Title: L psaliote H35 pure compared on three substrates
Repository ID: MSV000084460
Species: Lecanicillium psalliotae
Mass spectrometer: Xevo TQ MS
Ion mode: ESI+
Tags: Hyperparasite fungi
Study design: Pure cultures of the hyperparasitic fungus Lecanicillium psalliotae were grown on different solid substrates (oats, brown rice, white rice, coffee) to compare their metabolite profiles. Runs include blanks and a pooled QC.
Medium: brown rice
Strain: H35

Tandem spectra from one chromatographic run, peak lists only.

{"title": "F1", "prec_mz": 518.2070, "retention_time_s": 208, "mz_array": [518.1992,501.1906,500.1919,418.1426,343.1170,317.1349,307.1683,274.1064,262.1045,195.0872,194.0843,185.1647,180.0626,166.0508,135.0421,111.0812,102.0539,86.0975], "intensity_array": [100,4,10,5,2,10,9,2,2,2,13,2,2,2,3,2,4,3]}

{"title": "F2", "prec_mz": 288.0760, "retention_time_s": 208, "mz_array": [270.1126,260.1285,246.1189,246.1075,245.1075,244.1261,242.1716,242.1164,233.0635,232.0960,227.0949,220.0942,218.1184,180.0647,154.0839,135.0444,109.0672,107.0512], "intensity_array": [39,34,48,34,24,31,22,24,23,24,23,28,31,100,74,34,42,22]}

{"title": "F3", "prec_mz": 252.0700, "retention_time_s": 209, "mz_array": [252.0672,236.1151,235.1154,234.1119,190.0873], "intensity_array": [6,3,14,100,2]}

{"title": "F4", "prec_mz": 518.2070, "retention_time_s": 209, "mz_array": [503.2055,501.1832,500.1897,492.1920,418.1476,360.1256,343.1150,317.1362,307.1660,302.1413,194.0827,191.0723,166.0487,154.0885,140.0688,137.0587,135.0448,86.0963], "intensity_array": [25,23,100,17,18,23,24,38,22,33,18,20,25,19,24,17,43,22]}

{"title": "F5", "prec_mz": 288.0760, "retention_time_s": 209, "mz_array": [273.1101,272.0954,271.1134,271.0547,270.1107,260.1262,246.1103,245.1195,232.0958,228.0958,204.0685,180.0654,177.0655,152.0689,138.0500,135.0482,110.0652,109.0653], "intensity_array": [24,16,13,34,20,29,32,16,38,13,14,100,17,17,27,17,30,55]}

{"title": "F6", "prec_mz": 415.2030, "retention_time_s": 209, "mz_array": [398.2148,378.1364,372.1461,357.1242,302.1543,243.0878,239.1204,229.1553,222.0592,205.0958,188.0766,188.0673,185.1628,175.0728,170.0600,159.0899,146.0601,135.0439], "intensity_array": [47,31,30,43,30,34,54,77,40,49,75,100,38,33,69,46,42,38]}

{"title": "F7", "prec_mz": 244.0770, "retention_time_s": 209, "mz_array": [231.0865,230.1121,230.0814,229.1100,229.0464,227.0740,217.0825,216.1028,212.0440,203.0710,202.0905,202.0751,200.1062,200.0757,181.0143,166.0479,147.0777,105.0286], "intensity_array": [83,40,54,67,46,33,47,63,42,41,35,47,49,41,77,100,34,47]}

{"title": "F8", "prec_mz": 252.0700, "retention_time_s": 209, "mz_array": [236.0898,236.0556,235.1152,234.1122], "intensity_array": [2,3,15,100]}

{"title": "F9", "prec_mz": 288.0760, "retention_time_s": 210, "mz_array": [271.0580,270.1228,270.1026,260.1186,259.0614,246.1088,245.1274,244.1348,242.1185,206.0741,194.1155,190.0853,180.0649,176.1070,154.0859,135.0427,120.0787,109.0646], "intensity_array": [19,12,30,11,12,16,11,21,15,13,18,20,100,12,26,13,16,72]}

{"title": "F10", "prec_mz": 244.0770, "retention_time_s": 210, "mz_array": [244.0750,231.0835,229.1067,229.0490,227.1093,220.0629,218.0788,216.1026,216.0672,204.1086,203.1006,201.0960,188.1029,187.0776,166.0517,164.0689,140.0708,136.0726], "intensity_array": [55,41,57,39,25,22,28,25,23,38,37,29,25,28,100,24,61,25]}

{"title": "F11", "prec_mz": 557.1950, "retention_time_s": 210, "mz_array": [541.1739,540.1690,539.1652,521.1550,511.1709,493.1615,477.1316,457.1253,440.0953,400.1003,384.1074,382.0922,378.0625,355.1020,354.0975,326.1002,296.0898,294.0730], "intensity_array": [8,27,100,5,6,6,6,8,8,5,7,23,7,6,36,9,9,10]}

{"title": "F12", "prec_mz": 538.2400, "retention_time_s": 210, "mz_array": [520.2101,462.0813,439.1464,438.1362,420.1200,398.1036,337.0703,337.0540,310.0749,309.0544,296.0080,263.1405,229.1512,215.1363,154.0887,140.0704,135.0418,102.0883], "intensity_array": [12,8,9,100,7,10,7,37,8,18,11,20,10,17,10,7,17,9]}

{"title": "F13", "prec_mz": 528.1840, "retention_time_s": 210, "mz_array": [512.1997,485.0550,398.1113,356.1376,355.1205,354.1192], "intensity_array": [3,2,2,2,18,100]}

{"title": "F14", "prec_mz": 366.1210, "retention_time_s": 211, "mz_array": [366.1202,351.0796,350.1529,348.1233,347.1312,340.1359,323.0880,322.0896,321.1425,298.1107,283.1265,281.0849,266.0894,265.0869,264.0868,264.0718,252.0874,135.0434], "intensity_array": [71,28,22,37,33,20,29,38,21,24,33,20,64,100,26,23,20,28]}

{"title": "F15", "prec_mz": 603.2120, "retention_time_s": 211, "mz_array": [603.2101,587.1765,585.1769,505.1317,504.1287,503.1255,491.1643,487.1084,486.1031,471.1585,460.1302,428.0915,413.2281,245.1141,229.1485,140.0719,120.0798,86.0963], "intensity_array": [12,12,19,14,18,65,31,17,100,25,11,24,13,12,16,21,13,11]}

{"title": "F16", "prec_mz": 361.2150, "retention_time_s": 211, "mz_array": [347.1265,346.2286,346.1273,343.1621,321.1294,317.2631,299.1736,292.1532,290.1667,274.1430,273.1528,265.0863,264.0844,261.1942,260.1894,250.0662,247.0587,212.1643], "intensity_array": [6,8,30,14,12,5,4,3,3,4,4,7,100,8,6,8,11,3]}

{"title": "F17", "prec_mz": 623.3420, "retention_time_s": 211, "mz_array": [579.2841,561.2883,561.2653,508.0992,408.1891,332.0817,331.0815,290.1230,288.1220,287.1419,274.1007,262.1068,229.1563,194.0792,180.0643,154.0866,136.0633,109.0666], "intensity_array": [10,14,26,10,10,14,100,23,9,9,11,23,9,20,9,13,13,10]}

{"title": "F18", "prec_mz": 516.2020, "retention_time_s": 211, "mz_array": [500.1971,499.2076,400.1364,384.1143,317.1481,288.1231,283.0993,274.1092,259.0877,235.0954,232.0964,180.0640,166.0499,153.0522,140.0691,135.0437,115.0061,109.0670], "intensity_array": [45,52,77,44,36,52,36,49,32,32,30,40,45,37,75,100,69,72]}

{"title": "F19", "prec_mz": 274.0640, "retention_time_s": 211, "mz_array": [274.0640,260.0908,258.0928,256.0977,246.1112,232.0994,231.1021,230.1135,227.0700,218.1049,213.0893,187.0719,176.0674,166.0499,140.0719,135.0448,120.0462,109.0657], "intensity_array": [21,100,15,23,50,41,74,18,32,17,47,17,17,39,64,41,23,21]}

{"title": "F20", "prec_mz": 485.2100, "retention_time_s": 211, "mz_array": [485.2111,373.1344,370.1378,369.1373,368.1349,355.1427,306.1237,288.1336,276.1259,250.1080,244.0922,188.1279,154.0845,144.0663,135.0440,128.1054,112.0381,86.0946], "intensity_array": [7,4,4,31,100,6,4,5,5,4,3,16,13,11,5,12,5,4]}

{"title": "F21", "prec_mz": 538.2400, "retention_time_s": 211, "mz_array": [520.2115,439.1426,438.1377,409.1945,374.2141,337.0591,328.1201,310.2047,263.1350,262.1132,229.1484,215.1430,211.1476,169.1351,166.0488,135.0462,120.0805,70.0667], "intensity_array": [49,50,100,77,57,72,43,49,46,57,85,99,60,69,47,81,51,55]}

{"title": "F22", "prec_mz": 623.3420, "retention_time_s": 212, "mz_array": [592.1474,579.2798,562.2738,561.2679,524.1751,480.2102,466.1998,396.2291,382.2127,298.1361,274.1050,267.1090,262.1071,248.0939,197.1305,194.0795,169.1333,109.0672], "intensity_array": [34,41,49,100,35,29,44,27,51,28,36,27,76,39,46,38,32,27]}

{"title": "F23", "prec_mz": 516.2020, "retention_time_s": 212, "mz_array": [501.1899,500.1953,499.1021,499.0840,419.1787,402.1546,401.1133,365.2082,338.1588,288.1208,274.1083,180.0637,175.0266,154.0896,140.0719,135.0421,115.0057,109.0645], "intensity_array": [45,37,30,68,41,100,29,36,30,48,41,43,86,53,36,69,46,41]}

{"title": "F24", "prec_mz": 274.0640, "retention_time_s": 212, "mz_array": [260.0950,260.0576,259.0546,257.0470,246.1089,232.0961,231.0987,231.0627,222.0725,221.0427,218.0781,216.0627,204.1020,190.0789,190.0593,166.0493,148.0486,109.0656], "intensity_array": [52,21,24,22,25,36,40,22,32,16,15,16,15,23,16,100,24,32]}

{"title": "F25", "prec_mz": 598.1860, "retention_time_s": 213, "mz_array": [583.1904,580.1445,501.0936,500.0891,499.0867,482.0773,481.0768,471.0904,463.0650,454.0829,453.0795,397.0522,257.0443,231.0648,229.0479,203.0325,201.0182,140.0702], "intensity_array": [4,4,5,23,100,4,16,5,4,2,6,3,3,2,2,3,7,4]}

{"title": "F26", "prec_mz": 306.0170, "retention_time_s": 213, "mz_array": [289.0545,288.1278,288.0478,278.0661,260.1346,260.0517,250.0733,250.0340,223.0422,222.0726,222.0394,205.0285,204.0287,194.0443,176.0325,167.0339,166.0484,135.0420], "intensity_array": [6,4,18,11,3,6,3,13,13,5,100,5,19,10,4,9,7,3]}

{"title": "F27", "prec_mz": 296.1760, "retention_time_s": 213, "mz_array": [282.1173,281.0873,280.1531,278.2092,278.0949,277.1261,277.0815,269.0771,254.1021,254.0868,234.0557,190.1662,168.1010,155.0676,148.0560,137.0704,133.1041,85.0634], "intensity_array": [49,77,48,74,54,82,36,36,100,36,56,45,75,40,47,42,76,41]}

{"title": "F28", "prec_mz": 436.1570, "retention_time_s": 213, "mz_array": [419.1634,418.1633,418.1405,417.1384,399.1253,378.0919,348.1294,336.1055,323.0885,283.0943,265.0892,264.0866,259.0852,241.0915,222.0978,204.1229,154.0848,135.0424], "intensity_array": [19,22,27,77,18,19,17,18,46,29,32,100,39,20,22,41,21,26]}

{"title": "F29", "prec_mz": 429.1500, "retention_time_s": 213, "mz_array": [414.1479,412.2126,401.1415,400.1364,373.1434,372.1422,370.1186,358.1284,356.1464,354.1330,340.1176,329.1191,328.1165,312.1112,306.1283,216.1189,135.0441,86.0968], "intensity_array": [10,11,10,83,14,100,10,16,10,19,90,10,16,9,10,15,9,15]}

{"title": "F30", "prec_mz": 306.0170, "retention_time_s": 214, "mz_array": [292.1178,288.0488,281.0774,276.1191,250.0753,250.0335,248.0949,242.0524,232.0954,224.0346,223.0585,222.0399,206.0491,204.0278,180.0641,167.0359,154.0828,135.0434], "intensity_array": [23,27,11,11,11,18,10,12,12,20,11,100,11,28,12,17,12,15]}

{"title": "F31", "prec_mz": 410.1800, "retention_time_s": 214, "mz_array": [392.1045,391.1715,379.1490,378.1501,326.1024,309.1766,297.0788,265.1416,264.1429,263.1389,245.1268,238.0545,231.0983,217.1339,180.0584,166.0860,120.0803,70.0653], "intensity_array": [3,2,2,9,3,3,4,2,15,100,5,5,2,12,2,3,27,25]}

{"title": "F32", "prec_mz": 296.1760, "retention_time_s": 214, "mz_array": [282.0751,281.0775,280.0557,279.1455,278.1314,278.0959,278.0770,277.1237,254.1021,233.1053,222.0814,211.0732,207.0894,168.1014,155.0874,155.0706,122.0732,85.0680], "intensity_array": [33,27,34,50,37,30,46,100,45,29,34,28,34,52,26,29,27,33]}

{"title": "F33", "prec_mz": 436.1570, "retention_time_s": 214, "mz_array": [422.1628,418.1630,396.1577,394.1696,392.1833,349.1167,324.0931,323.0897,283.0904,265.0849,257.1177,241.0839,239.1033,237.0919,180.0651,162.0521,135.0443,86.0981], "intensity_array": [24,42,37,20,28,28,32,100,20,25,20,40,41,29,34,19,23,31]}

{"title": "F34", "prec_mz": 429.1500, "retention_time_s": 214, "mz_array": [414.1596,414.1078,413.1704,400.1391,372.1453,340.1158,328.1226,315.0912,288.1358,288.1192,284.1242,271.1098,270.1133,258.1509,180.0645,162.0537,154.0841,135.0403], "intensity_array": [56,37,34,100,91,70,38,23,28,56,28,23,90,30,34,59,26,22]}

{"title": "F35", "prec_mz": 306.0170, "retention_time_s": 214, "mz_array": [290.1370,290.0920,289.1206,288.1249,287.1370,274.1071,261.1318,248.1573,248.0916,246.1087,232.1015,222.0348,207.0609,204.0286,193.0509,182.1162,180.0653,135.0442], "intensity_array": [37,28,33,98,61,41,29,27,33,39,31,39,39,27,66,39,61,100]}

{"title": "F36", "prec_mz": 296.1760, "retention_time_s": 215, "mz_array": [296.1781,281.0765,281.0110,278.1347,278.1050,277.1255,269.0933,256.0950,256.0688,254.0961,253.0676,247.0650,222.0598,168.1028,157.0683,155.0698,108.0531,85.0635], "intensity_array": [100,89,54,65,59,85,46,57,42,61,50,48,42,86,80,85,70,49]}

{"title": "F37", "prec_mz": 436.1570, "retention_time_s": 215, "mz_array": [421.1295,420.1664,419.1733,418.1658,418.1187,404.1263,325.0989,323.0900,284.1300,284.0962,283.0928,257.1162,255.0950,241.0889,213.0900,180.0665,154.0857,135.0433], "intensity_array": [24,22,19,55,19,17,26,100,23,30,26,46,17,20,19,26,20,21]}

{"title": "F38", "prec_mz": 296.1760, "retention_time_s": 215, "mz_array": [281.0820,281.0620,278.0345,277.1238,272.1270,270.1095,269.1079,269.0887,268.1013,253.0408,240.1014,221.1401,213.0984,182.1018,168.1031,155.0681,113.0595,85.0653], "intensity_array": [28,32,37,80,30,48,32,24,38,27,30,23,27,26,100,31,35,73]}

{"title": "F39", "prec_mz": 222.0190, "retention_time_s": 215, "mz_array": [208.0545,207.0515,204.0293,190.0470,189.0417,178.0484,162.0528,161.0475,133.0524], "intensity_array": [7,52,2,6,41,2,14,100,8]}

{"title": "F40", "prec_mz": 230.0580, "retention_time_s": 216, "mz_array": [228.0636,217.0754,216.1116,216.0772,215.0697,214.0821,213.0927,202.0831,201.0930,201.0556,200.0752,192.0621,188.0697,161.0510,159.0772,138.0543,135.0475,117.0730], "intensity_array": [37,63,39,43,60,92,76,37,37,43,36,39,100,58,38,61,64,38]}

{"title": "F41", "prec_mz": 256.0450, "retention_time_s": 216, "mz_array": [242.0844,242.0512,241.0860,241.0548,238.0706,230.0842,229.1094,228.0970,218.0766,214.0877,214.0498,213.0932,213.0798,213.0546,212.0789,201.0902,184.1182,154.0872], "intensity_array": [23,32,30,24,32,33,35,100,26,30,38,39,57,30,23,23,21,23]}

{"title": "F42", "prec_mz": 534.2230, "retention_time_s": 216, "mz_array": [534.2250,519.2741,517.2201,438.1432,379.0797,351.0865,311.0902,289.1234,262.1057,257.1143,193.0480,180.0637,166.0500,154.0884,140.0690,135.0445,109.0657,109.0304], "intensity_array": [100,37,30,38,48,31,34,33,29,37,69,44,31,43,32,64,54,29]}

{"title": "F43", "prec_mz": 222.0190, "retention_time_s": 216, "mz_array": [208.0894,208.0407,207.1195,207.0524,205.0124,204.0670,192.1042,190.0437,189.0423,182.0737,180.0675,180.0096,178.1198,178.0534,178.0418,162.0453,161.0480,133.0536], "intensity_array": [10,32,20,100,11,20,11,9,47,10,22,14,8,10,13,14,86,10]}

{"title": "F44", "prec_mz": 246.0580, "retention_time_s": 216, "mz_array": [232.0968,231.0914,231.0672,230.0855,229.0484,220.1304,217.1051,216.1019,208.0427,203.0954,201.0745,187.0508,146.0618,140.0713,138.0536,112.0754,96.0563,95.0483], "intensity_array": [74,40,31,34,20,24,66,100,70,16,21,16,18,23,25,51,22,71]}

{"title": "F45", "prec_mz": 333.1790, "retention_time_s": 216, "mz_array": [320.1218,320.1075,315.0855,308.0435,307.0464,306.0427,304.0841,277.0314,250.0529,243.0837,234.0554,206.0388,197.0436,195.0317,194.0277,193.0434,180.1042,166.0501], "intensity_array": [11,10,5,5,9,100,7,8,11,6,7,5,5,5,50,7,4,5]}

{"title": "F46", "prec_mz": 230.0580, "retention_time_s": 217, "mz_array": [215.0739,215.0282,213.0565,212.0666,205.0812,204.1124,204.0619,201.0904,193.0185,189.0919,186.0581,185.0763,172.0744,165.0266,154.0791,138.0523,132.0444,77.0413], "intensity_array": [25,33,38,24,24,25,29,41,100,29,27,26,28,26,28,31,25,25]}

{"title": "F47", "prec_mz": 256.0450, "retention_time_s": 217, "mz_array": [241.0824,240.0717,239.0730,238.0730,237.1393,237.1189,228.1000,217.0997,215.1035,214.0952,213.0939,213.0562,187.0811,184.0692,162.0569,154.0852,140.0702,120.0569], "intensity_array": [100,32,36,49,39,27,35,27,33,35,60,33,32,29,27,36,27,29]}

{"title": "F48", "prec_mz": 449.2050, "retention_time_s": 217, "mz_array": [433.1468,432.1226,431.1083,335.0950,320.1152,303.1523,302.1490,260.1626,245.1172,218.1387,217.1329,205.0966,193.0578,188.0705,146.0610,135.0441,120.0789,70.0651], "intensity_array": [3,5,3,3,3,17,100,3,3,6,11,13,4,23,4,3,12,22]}

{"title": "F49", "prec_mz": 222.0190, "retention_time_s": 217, "mz_array": [209.0531,208.0415,207.0722,207.0522,207.0210,206.0202,205.0449,205.0111,197.0601,196.0933,195.0894,193.0531,193.0172,183.0376,180.0640,175.0370,169.0625,147.0503], "intensity_array": [3,100,8,12,3,3,5,4,3,4,3,5,5,4,4,3,3,8]}

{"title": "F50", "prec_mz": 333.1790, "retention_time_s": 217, "mz_array": [320.1097,319.0558,318.0984,317.1125,315.1700,315.0866,314.0593,307.0503,306.0414,290.0678,287.0925,277.0360,273.1297,250.0556,194.0237,180.1045,139.0366,133.0670], "intensity_array": [38,25,18,18,34,18,19,27,100,18,15,17,14,26,66,20,19,15]}

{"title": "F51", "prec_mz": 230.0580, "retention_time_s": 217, "mz_array": [215.0325,214.0847,214.0565,213.0515,211.0251,202.0865,201.0910,193.0193,192.0082,190.0944,189.0074,188.0703,185.0869,165.0236,160.0791,154.0852,138.0541,119.0483], "intensity_array": [22,23,16,23,16,15,16,100,14,18,13,22,14,36,17,14,72,18]}

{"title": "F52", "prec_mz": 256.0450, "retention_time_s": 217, "mz_array": [242.0775,242.0498,241.1151,241.0854,239.0693,237.1302,229.0891,228.1002,218.0835,215.1023,213.0960,212.0682,211.0812,189.0901,187.0390,185.0590,171.0843,138.0597], "intensity_array": [50,34,38,49,55,100,50,87,38,44,88,36,47,54,35,51,52,45]}

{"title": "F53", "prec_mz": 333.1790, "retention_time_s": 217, "mz_array": [333.1797,317.1493,316.1707,316.0898,315.1965,315.1686,315.1006,309.0842,306.0411,301.1210,293.0712,287.1027,251.1133,222.0590,208.0490,194.0261,167.0287,162.0508], "intensity_array": [72,13,28,12,13,100,20,14,48,15,10,11,11,12,12,29,15,10]}

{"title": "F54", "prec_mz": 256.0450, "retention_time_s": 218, "mz_array": [242.0563,241.0825,238.0599,237.1272,228.1006,228.0698,227.0973,227.0776,215.1101,214.0852,213.0890,199.0727,188.0760,173.0580,157.0657,145.0621,142.0683,138.0535], "intensity_array": [27,54,40,48,45,31,28,54,49,52,100,40,41,36,27,27,28,33]}

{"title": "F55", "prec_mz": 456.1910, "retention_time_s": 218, "mz_array": [438.1864,437.1734,428.0998,416.1230,392.0760,343.1178,325.1096,324.0891,299.1006,286.1086,285.1143,271.0975,262.1059,185.1647,180.0651,154.0856,135.0421,86.0967], "intensity_array": [79,57,57,54,89,74,55,59,61,71,73,51,61,51,63,70,69,100]}

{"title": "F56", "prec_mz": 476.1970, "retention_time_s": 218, "mz_array": [476.2032,459.2404,458.1929,397.1755,378.1358,377.1343,371.1200,357.1075,340.1006,339.0975,313.1201,311.1047,295.1093,285.1222,273.1239,269.1272,258.0394,174.0557], "intensity_array": [100,10,23,10,18,79,10,26,8,44,27,9,21,12,25,13,10,8]}

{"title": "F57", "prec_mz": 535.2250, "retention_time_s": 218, "mz_array": [535.2307,442.1481,406.1284,385.0892,382.1316,379.1339,378.1323,343.0824,317.1019,299.0931,285.0773,272.1071,257.0789,243.0672,241.0831,193.0488,180.0682,135.0444], "intensity_array": [49,67,36,29,49,40,100,33,36,43,61,33,40,34,31,35,43,43]}

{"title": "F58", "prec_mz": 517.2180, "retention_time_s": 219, "mz_array": [517.2157,501.1721,500.1862,499.1963,499.0901,498.1781,475.1997,474.2049,472.1910,471.2024,402.1469,270.0906,232.0924,162.0915,154.0884,140.0681,135.0439,109.0638], "intensity_array": [83,46,43,72,40,47,37,100,80,64,42,45,38,55,57,47,64,46]}

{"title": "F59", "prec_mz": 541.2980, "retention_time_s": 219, "mz_array": [526.2064,526.1614,524.1215,512.2162,512.1893,494.1895,412.2138,370.1441,369.1377,368.1350,354.1181,289.1171,271.1075,247.1113], "intensity_array": [2,3,3,3,3,3,2,2,24,100,3,6,10,2]}

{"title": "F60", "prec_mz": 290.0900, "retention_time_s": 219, "mz_array": [276.1247,274.1394,273.1148,272.1272,272.0958,264.0862,262.1452,248.1271,232.0972,232.0517,229.0510,216.1006,180.0644,166.0480,162.0536,154.0863,138.0175,108.0462], "intensity_array": [53,24,21,22,25,28,33,100,40,29,23,25,39,22,20,22,20,62]}
